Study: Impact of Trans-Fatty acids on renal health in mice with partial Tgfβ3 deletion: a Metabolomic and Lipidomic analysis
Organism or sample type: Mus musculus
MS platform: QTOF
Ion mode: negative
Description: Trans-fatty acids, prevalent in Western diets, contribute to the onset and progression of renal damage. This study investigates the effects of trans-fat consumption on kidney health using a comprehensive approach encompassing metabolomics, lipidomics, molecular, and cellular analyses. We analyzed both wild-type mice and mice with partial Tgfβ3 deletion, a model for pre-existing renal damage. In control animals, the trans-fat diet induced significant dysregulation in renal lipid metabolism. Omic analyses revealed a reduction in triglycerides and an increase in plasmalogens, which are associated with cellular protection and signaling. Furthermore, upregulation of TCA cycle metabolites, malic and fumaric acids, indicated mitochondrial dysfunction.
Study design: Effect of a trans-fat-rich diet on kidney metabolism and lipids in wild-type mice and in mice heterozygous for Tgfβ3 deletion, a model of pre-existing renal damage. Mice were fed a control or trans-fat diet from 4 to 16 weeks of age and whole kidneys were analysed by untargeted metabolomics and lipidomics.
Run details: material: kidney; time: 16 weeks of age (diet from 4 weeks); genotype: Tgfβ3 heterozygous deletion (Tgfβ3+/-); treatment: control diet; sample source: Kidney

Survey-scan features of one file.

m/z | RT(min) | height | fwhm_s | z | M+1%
668.840 | 32.49 | 1.2e3 | 32 | - | -
148.918 | 32.49 | 1.1e3 | 36 | - | -
464.878 | 32.51 | 1.0e3 | 42 | - | -
461.881 | 32.51 | 9.5e2 | 58 | - | -
228.964 | 32.51 | 9.1e2 | 28 | - | -
104.929 | 32.53 | 3.2e3 | 23 | - | -
206.942 | 32.53 | 1.7e3 | 93 | - | -
340.856 | 32.53 | 9.3e2 | 20 | - | -
146.898 | 32.56 | 2.9e3 | 110 | - | -
200.940 | 32.56 | 1.5e3 | 41 | - | -
560.978 | 32.58 | 1.4e3 | 77 | - | -
103.950 | 32.58 | 1.2e3 | 41 | - | -
393.894 | 32.59 | 3.1e3 | 49 | - | -
139.892 | 32.59 | 1.5e3 | 105 | - | -
129.945 | 32.59 | 1.1e3 | 13 | - | -
276.960 | 32.61 | 1.1e3 | 42 | - | -
460.984 | 32.61 | 9.9e2 | 77 | - | -
224.998 | 32.61 | 8.9e2 | 29 | - | -
325.906 | 32.63 | 2.8e3 | 73 | - | -
257.919 | 32.63 | 2.7e3 | 59 | - | -
258.916 | 32.63 | 2.6e3 | 41 | - | -
104.996 | 32.63 | 1.2e3 | 35 | - | -
540.823 | 32.63 | 9.6e2 | 9 | - | -
354.980 | 32.63 | 9.2e2 | 45 | - | -
660.823 | 32.63 | 9.2e2 | 72 | - | -
472.835 | 32.63 | 9.2e2 | 11 | - | -
174.998 | 32.64 | 1.3e3 | 26 | - | -
336.861 | 32.64 | 1.0e3 | 9 | - | -
156.895 | 32.66 | 3.5e3 | 101 | - | -
137.024 | 32.66 | 2.1e3 | 8 | - | -
203.941 | 32.66 | 1.6e3 | 53 | - | -
144.959 | 32.66 | 1.4e3 | 54 | - | -
213.015 | 32.66 | 1.1e3 | 97 | - | -
227.071 | 32.68 | 3.4e3 | 8 | - | -
135.045 | 32.68 | 2.8e3 | 7 | - | -
241.051 | 32.68 | 1.6e3 | 7 | - | -
255.067 | 32.68 | 1.5e3 | 6 | - | -
1194.922 | 32.68 | 1.4e3 | 102 | - | -
424.985 | 32.68 | 1.4e3 | 47 | - | -
147.045 | 32.68 | 1.3e3 | 7 | - | -
304.983 | 32.68 | 1.2e3 | 74 | - | -
170.912 | 32.68 | 1.1e3 | 53 | - | -
324.991 | 32.68 | 1.1e3 | 31 | - | -
191.932 | 32.68 | 1.0e3 | 17 | - | -
173.909 | 32.68 | 1.0e3 | 43 | - | -
159.894 | 32.69 | 3.7e3 | 97 | - | -
202.940 | 32.69 | 3.4e3 | 86 | - | -
393.114 | 32.69 | 2.3e3 | 8 | - | -
164.895 | 32.69 | 2.3e3 | 99 | - | -
170.988 | 32.69 | 2.0e3 | 40 | - | -
126.936 | 32.69 | 1.9e3 | 35 | - | -
212.048 | 32.69 | 1.9e3 | 8 | - | -
225.055 | 32.69 | 1.7e3 | 7 | - | -
510.981 | 32.69 | 1.6e3 | 60 | - | -
254.986 | 32.69 | 1.3e3 | 55 | - | -
271.061 | 32.69 | 1.3e3 | 7 | - | -
610.976 | 32.69 | 1.3e3 | 80 | - | -
132.978 | 32.69 | 1.2e3 | 6 | - | -
174.908 | 32.69 | 1.1e3 | 50 | - | -
331.098 | 32.69 | 1.1e3 | 6 | - | -
311.085 | 32.69 | 1.0e3 | 5 | - | -
500.977 | 32.69 | 1.0e3 | 42 | - | -
149.061 | 32.69 | 9.9e2 | 6 | - | -
333.077 | 32.71 | 3.5e3 | 8 | 1 | 21
160.977 | 32.71 | 3.0e3 | 54 | - | -
115.990 | 32.71 | 2.9e3 | 5 | - | -
57.962 | 32.71 | 2.7e3 | 27 | - | -
303.912 | 32.71 | 2.6e3 | 8 | - | -
335.862 | 32.71 | 2.5e3 | 13 | - | -
390.005 | 32.71 | 2.2e3 | 7 | - | -
272.959 | 32.71 | 2.1e3 | 10 | - | -
178.952 | 32.71 | 2.1e3 | 12 | - | -
262.938 | 32.71 | 2.0e3 | 4 | - | -
388.874 | 32.71 | 1.5e3 | 14 | - | -
322.888 | 32.71 | 1.5e3 | 22 | - | -
456.862 | 32.71 | 1.5e3 | 28 | - | -
455.865 | 32.71 | 1.4e3 | 8 | - | -
276.897 | 32.71 | 1.3e3 | 11 | - | -
387.878 | 32.71 | 1.1e3 | 16 | - | -
592.836 | 32.71 | 1.1e3 | 33 | - | -
524.850 | 32.71 | 1.1e3 | 35 | - | -
523.852 | 32.71 | 1.0e3 | 16 | - | -
319.096 | 32.71 | 9.5e2 | 5 | - | -
128.997 | 32.71 | 9.5e2 | 45 | - | -
270.976 | 32.71 | 9.4e2 | 10 | - | -
410.988 | 32.71 | 9.0e2 | 28 | - | -
440.888 | 32.73 | 2.9e3 | 6 | - | -
278.913 | 32.73 | 2.8e3 | 6 | - | -
372.900 | 32.73 | 2.1e3 | 7 | - | -
126.881 | 32.73 | 2.1e3 | 13 | - | -
379.977 | 32.73 | 2.1e3 | 6 | - | -
86.977 | 32.73 | 2.1e3 | 9 | - | -
508.875 | 32.73 | 1.7e3 | 11 | - | -
116.987 | 32.73 | 1.7e3 | 23 | - | -
1088.924 | 32.73 | 1.6e3 | 10 | - | -
576.862 | 32.73 | 1.6e3 | 12 | - | -
275.902 | 32.73 | 1.4e3 | 8 | - | -
294.981 | 32.73 | 1.3e3 | 7 | - | -
424.910 | 32.73 | 1.2e3 | 6 | - | -
324.883 | 32.73 | 1.2e3 | 13 | - | -
